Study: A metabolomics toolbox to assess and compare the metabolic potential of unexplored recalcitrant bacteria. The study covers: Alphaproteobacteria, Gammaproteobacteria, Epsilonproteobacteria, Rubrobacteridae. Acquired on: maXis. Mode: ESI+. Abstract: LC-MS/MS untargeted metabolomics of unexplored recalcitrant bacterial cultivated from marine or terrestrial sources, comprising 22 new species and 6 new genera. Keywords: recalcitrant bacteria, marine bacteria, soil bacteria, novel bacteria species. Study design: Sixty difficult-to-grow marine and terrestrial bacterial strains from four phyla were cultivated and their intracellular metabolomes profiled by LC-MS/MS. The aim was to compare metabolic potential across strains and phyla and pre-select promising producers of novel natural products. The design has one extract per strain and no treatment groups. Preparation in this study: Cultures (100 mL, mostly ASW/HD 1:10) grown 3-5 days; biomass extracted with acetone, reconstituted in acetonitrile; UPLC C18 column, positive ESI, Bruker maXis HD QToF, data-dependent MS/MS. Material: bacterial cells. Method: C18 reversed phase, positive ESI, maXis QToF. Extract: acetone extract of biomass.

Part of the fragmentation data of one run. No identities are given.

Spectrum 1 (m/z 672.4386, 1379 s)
672.441 / 100, 265.962 / 7, 226.952 / 3

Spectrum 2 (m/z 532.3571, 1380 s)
532.357 / 100, 531.384 / 3

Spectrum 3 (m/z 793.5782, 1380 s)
793.578 / 100

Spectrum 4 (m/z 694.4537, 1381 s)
694.454 / 100, 693.613 / 2

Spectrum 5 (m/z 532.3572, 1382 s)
532.358 / 100, 531.386 / 2

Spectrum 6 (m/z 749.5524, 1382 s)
749.552 / 100, 716.465 / 14, 716.968 / 9, 717.470 / 4, 226.951 / 3

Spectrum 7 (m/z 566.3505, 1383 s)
226.951 / 100, 532.357 / 97, 532.859 / 54, 90.977 / 38, 533.360 / 25, 362.926 / 15, 533.863 / 8, 158.964 / 7, 294.939 / 6, 227.956 / 5

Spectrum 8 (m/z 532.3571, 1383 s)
532.357 / 100, 89.060 / 1

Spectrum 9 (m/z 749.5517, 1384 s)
749.552 / 100, 716.468 / 9, 716.970 / 6, 717.468 / 5, 747.608 / 3

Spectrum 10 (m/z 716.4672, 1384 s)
716.467 / 100, 227.201 / 3

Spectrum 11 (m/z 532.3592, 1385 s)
532.358 / 100, 531.386 / 2

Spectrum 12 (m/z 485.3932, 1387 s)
485.394 / 100

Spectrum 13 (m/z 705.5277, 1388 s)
705.527 / 100, 226.951 / 17, 643.402 / 8, 643.905 / 5, 90.977 / 5

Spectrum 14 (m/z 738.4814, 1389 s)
738.481 / 100, 265.963 / 12, 90.977 / 8, 226.952 / 5, 401.940 / 5

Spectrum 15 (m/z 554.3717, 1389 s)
554.371 / 100, 485.396 / 8, 486.399 / 4

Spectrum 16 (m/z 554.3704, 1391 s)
554.371 / 100

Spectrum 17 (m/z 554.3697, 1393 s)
554.370 / 100

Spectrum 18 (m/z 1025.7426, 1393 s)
1025.744 / 100, 1023.729 / 65

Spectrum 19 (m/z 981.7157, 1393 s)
981.718 / 100, 979.704 / 64

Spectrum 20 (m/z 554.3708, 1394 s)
554.370 / 100, 89.060 / 1, 188.104 / 1

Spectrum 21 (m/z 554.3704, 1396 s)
554.370 / 100, 89.060 / 1, 552.357 / 1

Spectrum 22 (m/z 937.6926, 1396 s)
937.692 / 100, 935.677 / 66

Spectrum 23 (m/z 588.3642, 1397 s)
554.370 / 100, 554.871 / 59, 555.373 / 22, 555.874 / 6

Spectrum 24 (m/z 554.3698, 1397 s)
554.370 / 100, 89.059 / 1, 144.077 / 1, 188.103 / 1

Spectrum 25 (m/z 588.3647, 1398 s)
554.370 / 100, 554.871 / 60, 555.374 / 23, 555.876 / 4

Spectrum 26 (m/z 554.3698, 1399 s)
554.370 / 100, 89.060 / 1, 133.085 / 1, 166.090 / 1

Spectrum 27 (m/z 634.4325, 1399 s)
634.432 / 100, 226.951 / 63, 90.977 / 27, 362.926 / 14, 294.938 / 6, 430.914 / 5, 158.964 / 4

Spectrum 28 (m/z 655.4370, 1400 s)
655.439 / 100, 554.369 / 8, 554.872 / 7

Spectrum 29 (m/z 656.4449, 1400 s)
656.446 / 100, 554.370 / 7, 554.872 / 6, 654.429 / 3

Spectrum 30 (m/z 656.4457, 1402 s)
656.445 / 100, 554.869 / 3, 554.367 / 3
